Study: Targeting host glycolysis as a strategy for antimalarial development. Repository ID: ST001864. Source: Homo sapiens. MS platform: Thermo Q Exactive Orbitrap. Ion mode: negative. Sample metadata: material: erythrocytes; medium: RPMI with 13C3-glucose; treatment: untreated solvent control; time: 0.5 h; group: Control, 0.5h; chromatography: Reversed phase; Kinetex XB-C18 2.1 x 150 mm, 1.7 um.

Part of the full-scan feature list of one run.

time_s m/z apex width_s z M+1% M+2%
4 83.023 1.4e6 5 - - -
6 60.016 1.6e6 2 - - -
8 60.016 1.5e6 4 - - -
9 154.995 1.0e4 36 - - -
10 65.997 2.9e5 6 - - -
10 136.050 9.9e4 6 - - -
11 60.016 1.6e6 4 1 1 -
11 75.007 7.9e5 9 - - -
11 74.023 2.4e5 3 - - -
13 68.013 1.4e6 4 - - -
13 60.016 1.3e6 4 - - -
13 83.023 1.2e6 6 - - -
14 83.023 1.3e6 3 - - -
14 74.023 2.6e5 5 - - -
16 68.013 1.5e6 3 - - -
18 136.050 1.0e5 7 - - -
19 85.003 8.9e5 3 - - -
20 68.013 1.5e6 7 - - -
20 83.023 1.4e6 6 - - -
20 75.007 8.4e5 11 - - -
20 98.023 8.0e5 23 - - -
20 65.997 2.9e5 10 - - -
20 104.034 1.5e4 17 - - -
21 60.016 1.1e6 3 - - -
21 136.050 1.1e5 7 - - -
25 60.016 1.6e6 13 - - -
25 68.013 1.6e6 7 - - -
25 65.997 3.0e5 35 - - -
25 74.023 2.6e5 11 - - -
25 90.018 1.4e5 60 - - -
25 208.072 1.0e4 17 - - -
29 60.018 2.5e4 3 - - -
30 83.023 1.3e6 4 - - -
30 74.023 2.5e5 5 - - -
31 75.007 7.9e5 3 - - -
33 61.019 1.9e4 44 - - -
34 85.003 9.0e5 3 - - -
34 75.007 8.2e5 3 - - -
34 136.050 1.2e5 5 - - -
35 237.974 1.0e4 10 - - -
37 60.016 1.5e6 5 - - -
38 60.016 1.4e6 3 - - -
38 101.982 1.7e4 8 - - -
39 85.003 8.9e5 5 - - -
39 75.007 8.3e5 8 - - -
39 98.023 7.4e5 7 - - -
39 92.024 2.7e5 7 - - -
39 74.023 2.7e5 8 - - -
39 136.050 1.1e5 5 - - -
39 91.029 1.1e5 5 - - -
41 212.910 1.1e4 11 - - -
42 60.016 1.6e6 5 - - -
44 89.023 4.7e5 9 - - -
44 74.023 2.5e5 4 - - -
44 136.050 1.1e5 9 - - -
45 203.082 1.2e5 18 - - -
45 219.098 1.1e4 47 - - -
45 60.016 1.4e6 5 - - -
45 68.013 1.2e6 4 - - -
48 204.085 1.3e4 14 - - -
48 101.982 1.7e4 21 - - -
48 142.013 1.0e4 18 - - -
50 98.023 7.6e5 9 - - -
50 208.061 1.1e4 13 - - -
51 92.024 2.7e5 21 - - -
52 68.013 1.4e6 5 - - -
52 83.023 1.2e6 3 - - -
52 60.016 1.6e6 7 - - -
52 85.003 8.7e5 3 - - -
52 74.023 2.6e5 9 - - -
54 91.029 1.1e5 19 - - -
55 60.018 2.4e4 4 - - -
57 68.013 1.6e6 8 - - -
57 83.023 1.4e6 5 - - -
57 85.003 8.6e5 4 - - -
57 74.023 2.6e5 7 - - -
57 136.050 1.1e5 9 - - -
58 75.007 8.5e5 19 - - -
58 237.974 1.3e4 7 - - -
60 85.003 8.7e5 5 - - -
60 141.016 8.1e5 21 - - -
60 98.023 7.7e5 10 - - -
60 115.075 1.5e5 9 - - -
60 152.045 6.7e4 5 - - -
60 137.045 1.4e4 9 - - -
62 68.013 1.5e6 4 - - -
63 98.023 7.4e5 3 - - -
63 74.023 2.5e5 3 - - -
63 106.039 2.1e5 7 - - -
63 91.029 1.1e5 4 - - -
63 60.016 1.5e6 3 - - -
63 68.013 1.4e6 4 - - -
64 307.080 1.1e4 28 - - -
65 611.144 4.4e5 5 1 25 12
65 305.068 4.2e5 5 2 25 -
65 354.061 2.5e5 5 1 10 -
65 97.039 1.7e5 6 - - -
65 338.066 8.6e4 5 - - -
65 633.126 3.8e4 5 - - -
65 306.067 3.1e4 4 - - -
65 322.071 1.7e4 4 - - -
65 376.043 1.4e4 3 - - -
66 68.013 1.5e6 3 - - -
66 168.027 6.5e4 4 - - -
66 568.057 2.2e4 3 - - -
66 60.016 2.8e6 4 - - -
66 195.810 7.2e5 3 - - -
66 153.867 1.1e5 2 - - -
66 96.958 6.6e4 4 - - -
66 211.928 5.8e4 3 - - -
66 565.047 5.5e4 4 - - -
66 210.931 3.9e4 2 - - -
67 146.045 7.9e6 3 1 5 -
67 132.029 7.2e6 3 1 5 -
67 134.893 7.1e6 3 - - -
67 136.890 2.2e6 3 - - -
67 163.839 1.1e6 3 - - -
67 165.836 1.0e6 3 - - -
67 197.807 9.5e5 3 - - -
67 259.022 8.4e5 3 1 12 28
67 135.893 8.1e5 3 - - -
67 162.841 5.2e5 3 - - -
67 199.804 4.6e5 3 - - -
67 262.032 3.8e5 3 - - -
67 133.013 3.7e5 3 - - -
67 132.899 3.7e5 3 - - -
67 167.833 3.4e5 3 - - -
67 318.076 3.4e5 3 - - -
67 425.080 2.8e5 3 1 16 -
67 171.005 2.6e5 3 - - -
67 137.890 2.6e5 3 - - -
67 166.834 2.1e5 3 - - -
67 102.054 2.0e5 3 - - -
67 261.038 1.9e5 3 - - -
67 147.029 1.7e5 3 - - -
67 267.072 1.6e5 3 - - -
67 203.066 1.6e5 3 - - -
67 115.002 1.5e5 3 - - -
67 229.011 1.3e5 3 - - -
67 250.093 1.3e5 3 - - -
67 209.066 1.1e5 3 - - -
67 167.996 9.9e4 3 - - -
67 201.801 9.1e4 3 - - -
67 255.072 8.7e4 3 - - -
67 300.049 8.1e4 3 - - -
67 289.033 7.7e4 3 - - -
67 272.089 7.6e4 3 - - -
67 241.011 6.0e4 2 - - -
67 171.040 5.6e4 3 - - -
67 260.089 5.4e4 3 - - -
67 319.043 5.0e4 3 - - -
67 175.035 4.6e4 2 - - -
67 291.040 4.3e4 2 - - -
67 292.043 4.1e4 2 - - -
67 219.061 3.8e4 2 - - -
67 147.042 3.4e4 4 - - -
67 247.093 3.4e4 3 - - -
67 303.094 3.4e4 2 - - -
67 233.077 2.9e4 3 - - -
67 185.056 2.3e4 3 - - -
68 195.050 7.6e6 3 1 7 1
68 92.926 4.0e6 3 - - -
68 89.023 3.1e6 3 - - -
68 94.923 2.7e6 2 - - -
68 78.957 1.4e6 3 - - -
68 128.034 1.2e6 5 1 6 -
68 191.055 9.8e5 3 - - -
68 165.039 8.7e5 3 - - -
68 177.039 8.6e5 3 - - -
68 70.944 8.6e5 3 - - -
68 142.972 7.0e5 2 - - -
68 72.941 5.5e5 3 - - -
68 290.088 5.3e5 3 - - -
68 164.839 4.3e5 3 - - -
68 160.841 4.0e5 3 - - -
68 162.838 3.9e5 3 - - -
68 149.044 2.5e5 3 - - -
68 236.077 2.1e5 3 - - -
68 326.065 2.0e5 3 - - -
68 80.973 1.4e5 2 - - -
68 99.924 1.3e5 3 - - -
68 193.034 1.2e5 3 - - -
68 152.882 9.3e5 3 - - -
68 131.045 5.8e5 8 - - -
68 154.927 5.3e5 3 - - -
68 189.988 2.1e5 3 - - -
68 200.932 2.0e5 4 - - -
68 204.004 2.0e5 3 - - -
68 202.929 1.1e5 3 - - -
68 191.985 6.3e4 4 - - -
69 96.921 1.6e6 3 - - -
69 300.749 1.3e6 3 - - -
69 150.885 9.3e5 3 - - -
69 226.816 6.3e5 3 - - -
69 168.857 6.1e5 3 - - -
69 166.859 5.5e5 3 - - -
70 102.955 4.3e6 3 - - -
70 118.929 1.8e6 3 - - -
70 112.984 1.6e6 3 - - -
70 104.952 1.4e6 3 - - -
